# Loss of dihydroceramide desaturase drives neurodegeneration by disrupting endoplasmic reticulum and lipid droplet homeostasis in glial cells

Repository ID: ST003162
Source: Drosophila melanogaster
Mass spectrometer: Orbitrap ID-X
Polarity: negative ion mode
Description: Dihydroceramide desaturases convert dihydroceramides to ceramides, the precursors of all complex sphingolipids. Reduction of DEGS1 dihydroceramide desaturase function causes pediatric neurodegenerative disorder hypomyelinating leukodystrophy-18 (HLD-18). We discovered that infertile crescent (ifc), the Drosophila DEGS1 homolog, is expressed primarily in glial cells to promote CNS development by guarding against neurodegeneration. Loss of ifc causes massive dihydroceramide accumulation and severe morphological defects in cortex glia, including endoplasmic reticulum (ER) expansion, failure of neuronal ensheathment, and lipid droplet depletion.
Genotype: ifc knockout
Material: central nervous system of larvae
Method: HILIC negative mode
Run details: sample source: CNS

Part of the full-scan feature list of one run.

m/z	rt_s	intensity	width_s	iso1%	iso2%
137.035	441	4.1e3	33	-	-
118.041	441	3.6e3	23	-	-
155.046	441	3.3e3	19	-	-
100.040	441	3.2e3	17	-	-
108.020	441	3.2e3	10	-	-
120.056	441	2.9e3	11	-	-
112.004	441	2.8e3	52	-	-
171.103	441	2.7e3	32	-	-
115.051	441	2.6e3	29	-	-
172.958	441	2.6e3	15	-	-
73.029	441	2.1e3	17	-	-
93.001	443	2.2e4	10	-	-
289.033	443	2.0e4	10	-	-
116.928	443	2.0e4	13	-	-
283.259	443	5.4e3	38	-	-
117.019	443	4.7e3	42	-	-
88.004	443	4.5e3	31	-	-
102.020	443	4.2e3	15	-	-
141.030	443	3.9e3	25	-	-
336.887	443	2.5e3	27	-	-
252.924	443	2.1e3	23	-	-
476.959	443	2.0e3	17	-	-
118.051	445	7.9e3	325	-	-
102.056	445	5.1e3	23	-	-
157.123	445	4.3e3	13	-	-
378.981	445	3.5e3	12	-	-
259.016	445	3.4e3	21	-	-
143.035	445	3.0e3	25	-	-
158.036	445	2.9e3	31	-	-
87.045	445	2.8e3	12	-	-
387.010	445	2.3e3	8	-	-
105.046	445	2.2e3	13	-	-
142.051	447	5.0e3	25	-	-
221.060	447	4.6e3	10	-	-
75.009	447	4.3e3	40	-	-
125.035	447	3.6e3	21	-	-
162.982	447	3.4e3	31	-	-
85.029	447	3.4e3	21	-	-
266.088	447	2.8e3	10	-	-
129.056	447	2.8e3	11	-	-
129.030	447	2.1e3	33	-	-
132.030	447	2.1e3	61	-	-
107.050	447	2.0e3	19	-	-
158.944	447	1.9e3	8	-	-
123.020	447	1.8e3	40	-	-
133.041	449	4.6e3	29	-	-
94.030	449	2.8e3	23	-	-
154.026	449	2.8e3	34	-	-
118.998	449	2.0e3	15	-	-
161.046	449	1.9e3	19	-	-
135.045	451	6.7e3	40	-	-
109.041	451	4.9e3	34	-	-
129.019	451	3.6e3	29	-	-
144.020	451	3.2e3	55	-	-
238.910	451	2.1e3	31	-	-
91.030	453	2.5e4	13	-	-
156.946	453	1.1e4	88	-	-
107.025	453	5.8e3	128	-	-
116.927	453	5.6e3	40	-	-
96.009	453	4.6e3	21	-	-
180.952	453	3.0e3	65	-	-
154.942	453	2.5e3	19	-	-
143.108	453	2.4e3	40	-	-
165.030	453	2.4e3	46	-	-
81.046	453	2.4e3	17	-	-
117.929	453	2.4e3	19	-	-
85.004	453	2.3e3	15	-	-
158.944	453	2.1e3	25	-	-
156.041	453	2.0e3	17	-	-
362.051	455	1.8e4	8	-	-
160.025	455	1.2e4	44	-	-
134.047	455	1.2e4	38	-	-
157.052	455	1.2e4	33	-	-
173.009	455	6.5e3	10	-	-
99.926	455	5.8e3	29	-	-
132.020	455	5.6e3	19	-	-
102.056	455	5.3e3	50	-	-
76.970	455	5.3e3	73	-	-
157.123	455	4.5e3	8	-	-
106.041	455	4.4e3	15	-	-
90.971	455	3.9e3	13	-	-
111.056	455	3.8e3	11	-	-
154.947	455	3.8e3	25	-	-
136.040	455	3.6e3	34	-	-
148.051	455	3.4e3	59	-	-
107.934	455	3.4e3	10	-	-
144.057	455	3.1e3	31	-	-
132.057	455	2.7e3	67	-	-
234.914	455	2.4e3	13	-	-
122.907	455	2.2e3	34	-	-
146.025	455	2.1e3	59	-	-
184.002	457	1.6e4	8	-	-
130.041	457	5.0e3	74	-	-
141.030	457	4.3e3	11	-	-
155.046	457	3.1e3	34	-	-
127.051	457	3.0e3	15	-	-
325.184	457	2.0e3	73	-	-
129.038	457	2.0e3	23	-	-
276.895	457	1.9e3	44	-	-
130.051	459	4.7e3	21	-	-
